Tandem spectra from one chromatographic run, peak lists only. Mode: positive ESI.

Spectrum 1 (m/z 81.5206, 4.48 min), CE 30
strong (>30%): 54.0338
medium (5-30%): 40.0180

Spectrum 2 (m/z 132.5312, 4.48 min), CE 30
strong (>30%): 86.0964 112.0179
medium (5-30%): 79.9966 87.0997 89.0019 91.0088 100.0141 101.0110 111.0202
weak (<5%): 42.0338 88.0042 92.0057 113.0167 117.9594

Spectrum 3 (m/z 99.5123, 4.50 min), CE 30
strong (>30%): 58.0289 69.0335 82.0647

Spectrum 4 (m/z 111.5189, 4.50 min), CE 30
strong (>30%): 78.9989 79.9967 88.0042 89.0019
medium (5-30%): 42.0338 69.9936 83.9968 84.9945 91.0090 93.0018 97.9998 100.0138
weak (<5%): 70.9919 97.0096 98.9973

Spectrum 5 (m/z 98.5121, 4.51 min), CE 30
strong (>30%): 56.9647 70.0651

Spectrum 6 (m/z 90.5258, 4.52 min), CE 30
strong (>30%): 44.0495
weak (<5%): 45.0528

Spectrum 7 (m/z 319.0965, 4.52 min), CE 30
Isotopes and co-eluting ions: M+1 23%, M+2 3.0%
strong (>30%): 225.0545
medium (5-30%): 319.0965

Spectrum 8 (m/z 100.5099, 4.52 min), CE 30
strong (>30%): 59.0604
medium (5-30%): 60.0445

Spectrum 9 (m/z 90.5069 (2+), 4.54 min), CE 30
strong (>30%): 44.0495
weak (<5%): 42.1637 45.0527 45.3883 50.5936 55.0879 72.0804 74.1106 98.7142

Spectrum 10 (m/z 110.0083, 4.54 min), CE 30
strong (>30%): 77.9987 78.9989 87.0040 88.0042
medium (5-30%): 42.0338 68.9933 69.9936 82.9966 83.9967 89.0083 90.0082 97.0095 98.0136
weak (<5%): 98.0005 99.0134

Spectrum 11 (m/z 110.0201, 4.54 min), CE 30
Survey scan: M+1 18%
strong (>30%): 42.0338 77.9988 78.9989 87.0040 88.0042 110.0200
medium (5-30%): 68.9935 69.9937 82.9967 83.9966 89.0082 97.0095 98.0135
weak (<5%): 90.0079 93.0020 97.9997 99.0135

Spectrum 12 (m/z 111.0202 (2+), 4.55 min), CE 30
strong (>30%): 78.9990 88.0042 90.5070 99.5122 111.0202
medium (5-30%): 69.9936 83.9968 91.0091 91.5046 100.5100 115.9640 133.9746 138.9800
weak (<5%): 79.9967 89.0016 93.0019 97.0101 97.9998 100.0143 131.5337

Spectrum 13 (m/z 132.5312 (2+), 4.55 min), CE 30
strong (>30%): 86.0964 91.5046 100.5099 112.0179
medium (5-30%): 79.9967 87.0997 89.0019 90.5070 91.0089 92.0058 99.5122 100.0141 101.0111 111.0202 111.5220 112.5190 132.5311
weak (<5%): 70.9912 78.9989 88.0042 92.5033 101.5086 113.0168 117.9596 135.9698 140.9755

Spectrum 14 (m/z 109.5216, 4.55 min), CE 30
strong (>30%): 77.9987 87.0040 89.0083
medium (5-30%): 42.0338 68.9935 77.0010 86.0062 98.0136
weak (<5%): 82.9966 90.0087

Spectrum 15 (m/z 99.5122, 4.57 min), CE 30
strong (>30%): 58.0288 69.0333 82.0651

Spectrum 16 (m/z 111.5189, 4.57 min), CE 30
strong (>30%): 78.9990 79.9967 88.0042
medium (5-30%): 42.0338 69.9937 83.9967 84.9945 89.0019 91.0090 93.0020 97.9998 100.0139
weak (<5%): 70.9917 97.0095 98.9612 98.9974 101.0111

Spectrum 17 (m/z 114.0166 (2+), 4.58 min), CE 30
strong (>30%): 81.9954 91.0005 93.5033 102.5086 114.0166
medium (5-30%): 68.0495 69.0699 72.9902 81.4972 86.0600 86.0709 90.0006 90.5023 92.5035 93.0049 94.0042 96.0442 97.0283 101.5084 102.0103 103.0097 121.9565 134.5298 139.9671 144.9716 226.9364
weak (<5%): 72.9372 100.0055

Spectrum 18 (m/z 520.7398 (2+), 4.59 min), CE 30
strong (>30%): 129.0547 279.0012 365.0375 425.0574 629.3341 647.3432 691.3345
medium (5-30%): 109.1016 119.0856 133.0868 135.1169 147.1171 149.1325 161.1329 189.1638 203.1788 217.1949 291.0011 305.0166 320.0297 499.0583 630.3380 645.3314 648.3513 670.3553 689.3188 692.3320 732.3624

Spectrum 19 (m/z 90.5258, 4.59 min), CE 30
strong (>30%): 44.0495
weak (<5%): 47.9383

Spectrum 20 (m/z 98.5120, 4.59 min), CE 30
strong (>30%): 70.0652 71.0490 71.9342
medium (5-30%): 70.9547

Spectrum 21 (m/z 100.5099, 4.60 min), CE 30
strong (>30%): 59.0604
medium (5-30%): 60.0443

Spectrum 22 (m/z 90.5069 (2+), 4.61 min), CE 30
strong (>30%): 44.0495
weak (<5%): 42.7513 44.3196 45.0528 45.6059 48.2038 115.0128 132.8583 165.5823

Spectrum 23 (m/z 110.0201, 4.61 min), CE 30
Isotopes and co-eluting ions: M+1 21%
strong (>30%): 77.9987 78.9989 87.0040 88.0042 110.0200
medium (5-30%): 42.0338 68.9933 69.9936 89.0083 90.0082 97.0095 98.0137
weak (<5%): 83.9968 99.0136

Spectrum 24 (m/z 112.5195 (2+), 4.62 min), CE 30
strong (>30%): 79.9967 89.0019 91.5046 100.5099
medium (5-30%): 70.9912 80.9954 84.9945 90.0006 92.0056 92.5034 101.0108 101.5086 112.5192 117.9595 135.9700 140.9755
weak (<5%): 80.4976 89.5023 98.0072 98.9974 132.5311 158.9854

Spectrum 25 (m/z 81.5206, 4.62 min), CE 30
strong (>30%): 54.0339
medium (5-30%): 40.0182 56.9650 69.0816

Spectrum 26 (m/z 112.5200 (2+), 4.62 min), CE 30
strong (>30%): 79.9967 89.0019 91.5046 100.5099
medium (5-30%): 70.9913 80.9952 84.9944 90.0007 92.0058 92.5033 101.0110 101.5087 112.5190 117.9596 135.9701 140.9756
weak (<5%): 80.4976 89.5033 93.9999 98.0068 109.5153 119.9572 132.5313 158.9863

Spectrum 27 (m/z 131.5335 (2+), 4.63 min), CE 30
strong (>30%): 86.0964 90.5069 99.5122 111.0201
medium (5-30%): 78.9989 88.0042 91.0089 91.5046 100.0140 100.5099 111.5218 112.0178 131.5334
weak (<5%): 69.9936 89.0019 115.9640 133.9745 138.9801

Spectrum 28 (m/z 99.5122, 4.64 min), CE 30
strong (>30%): 58.0292 69.0335 72.0807

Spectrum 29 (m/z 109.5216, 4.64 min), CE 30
strong (>30%): 77.9987 87.0040 89.0083
medium (5-30%): 42.0338 68.9935 77.0010 86.0063 98.0136
weak (<5%): 82.9965 90.0086 99.0136

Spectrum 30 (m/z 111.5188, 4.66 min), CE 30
strong (>30%): 78.9990 79.9967 88.0043
medium (5-30%): 42.0338 69.9937 83.9968 84.9945 89.0020 91.0090 93.0020 97.9996 100.0136
weak (<5%): 70.9916 93.9999 97.0095 98.9977 101.0114

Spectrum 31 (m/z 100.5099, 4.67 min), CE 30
strong (>30%): 59.0604
medium (5-30%): 60.0446

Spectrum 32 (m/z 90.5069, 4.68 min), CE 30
strong (>30%): 44.0495
weak (<5%): 41.9901 45.0528 61.0610 61.9449 78.9990

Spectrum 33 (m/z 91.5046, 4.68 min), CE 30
strong (>30%): 45.0528

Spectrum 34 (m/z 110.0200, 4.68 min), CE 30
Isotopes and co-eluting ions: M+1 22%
strong (>30%): 77.9987 78.9989 87.0040 88.0042 110.0200
medium (5-30%): 42.0338 68.9934 69.9936 89.0083 90.0082 97.0095 98.0136
weak (<5%): 82.9965 83.9968 99.0135

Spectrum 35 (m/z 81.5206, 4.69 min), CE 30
strong (>30%): 54.0338
medium (5-30%): 40.0181 53.0384

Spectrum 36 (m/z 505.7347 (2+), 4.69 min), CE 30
strong (>30%): 129.0546 629.3341 691.3346
medium (5-30%): 106.8990 111.0450 112.7181 145.0511 203.1800 240.5642 248.9918 395.0462 575.3232 627.3164 630.3452 631.3213 645.3305 647.3418 670.3566 673.7573 689.3203 692.3437 732.3640 945.0466

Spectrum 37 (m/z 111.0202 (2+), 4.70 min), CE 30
strong (>30%): 78.9990 88.0042 90.5069 99.5122 111.0202
medium (5-30%): 83.9968 91.0089 91.5046 100.0139 100.5098 115.9641 133.9747 138.9799
weak (<5%): 69.9936 79.9967 89.0019 93.0019 97.9998 131.5335 156.9903

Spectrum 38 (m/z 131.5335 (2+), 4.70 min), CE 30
strong (>30%): 86.0964 90.5069 99.5122 111.0202
medium (5-30%): 78.9989 88.0042 91.0088 91.5046 100.0140 100.5098 111.5218 112.0178 131.5334
weak (<5%): 69.9936 79.9966 89.0019 115.9640 133.9746 138.9801

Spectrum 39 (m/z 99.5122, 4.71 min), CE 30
strong (>30%): 58.0289 68.9457 69.0337 89.1257

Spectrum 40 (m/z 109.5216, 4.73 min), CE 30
strong (>30%): 77.9987 87.0040 89.0083 98.0136
medium (5-30%): 42.0338 68.9934 77.0011 86.0064 90.0084
weak (<5%): 82.9967 99.0138

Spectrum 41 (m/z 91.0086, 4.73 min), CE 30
strong (>30%): 43.9749 44.0494 60.1706

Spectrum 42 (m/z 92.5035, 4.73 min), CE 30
strong (>30%): 47.0707 52.0180 62.0316

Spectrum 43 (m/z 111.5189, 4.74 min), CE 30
strong (>30%): 78.9990 79.9967 83.9968 88.0043
medium (5-30%): 42.0338 69.9937 84.9945 89.0020 91.0091 93.0023 97.9999 100.0137
weak (<5%): 70.9918 92.0059 93.9996 97.0095 98.9977

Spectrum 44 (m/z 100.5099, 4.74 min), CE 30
strong (>30%): 59.0604
medium (5-30%): 60.0444

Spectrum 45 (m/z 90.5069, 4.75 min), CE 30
strong (>30%): 44.0495
weak (<5%): 45.0531 53.3911

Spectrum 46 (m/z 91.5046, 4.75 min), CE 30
strong (>30%): 45.0529 61.8019

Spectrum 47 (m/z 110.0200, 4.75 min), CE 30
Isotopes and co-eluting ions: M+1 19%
strong (>30%): 77.9987 78.9990 87.0040 88.0042 110.0200
medium (5-30%): 42.0338 68.9934 69.9936 89.0083 90.0084 97.0095 98.0136
weak (<5%): 83.9968 99.0139 100.0143

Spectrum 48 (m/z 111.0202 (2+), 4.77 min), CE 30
strong (>30%): 78.9990 88.0043 90.5070 99.5122 111.0202
medium (5-30%): 69.9937 83.9968 91.0089 91.5047 100.5099 115.9640 133.9747 138.9801
weak (<5%): 79.5013 79.9968 89.0018 93.0019 97.9998 100.0140 131.5336 156.9899

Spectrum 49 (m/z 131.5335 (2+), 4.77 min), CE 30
strong (>30%): 86.0964 90.5069 99.5122 111.0202
medium (5-30%): 78.9989 88.0042 91.0089 91.5046 100.0140 100.5099 111.5219 112.0179 131.5334
weak (<5%): 69.9936 79.9966 89.0019 115.9641 133.9746 138.9800

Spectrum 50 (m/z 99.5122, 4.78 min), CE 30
strong (>30%): 57.0700 58.0288 67.0851 69.0335 72.0443

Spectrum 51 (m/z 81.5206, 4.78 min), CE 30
strong (>30%): 40.0183 54.0339
medium (5-30%): 52.9744

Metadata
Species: Lacticaseibacillus casei
Instrument: Thermo Orbitrap Exploris 120
This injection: treatment: hydrogen peroxide oxidative stress; time: 2 hours; material: bacterial cells; dose: 1.5 mM; genotype: wild type; method: positive ion mode, reversed phase; medium: MRS
Title: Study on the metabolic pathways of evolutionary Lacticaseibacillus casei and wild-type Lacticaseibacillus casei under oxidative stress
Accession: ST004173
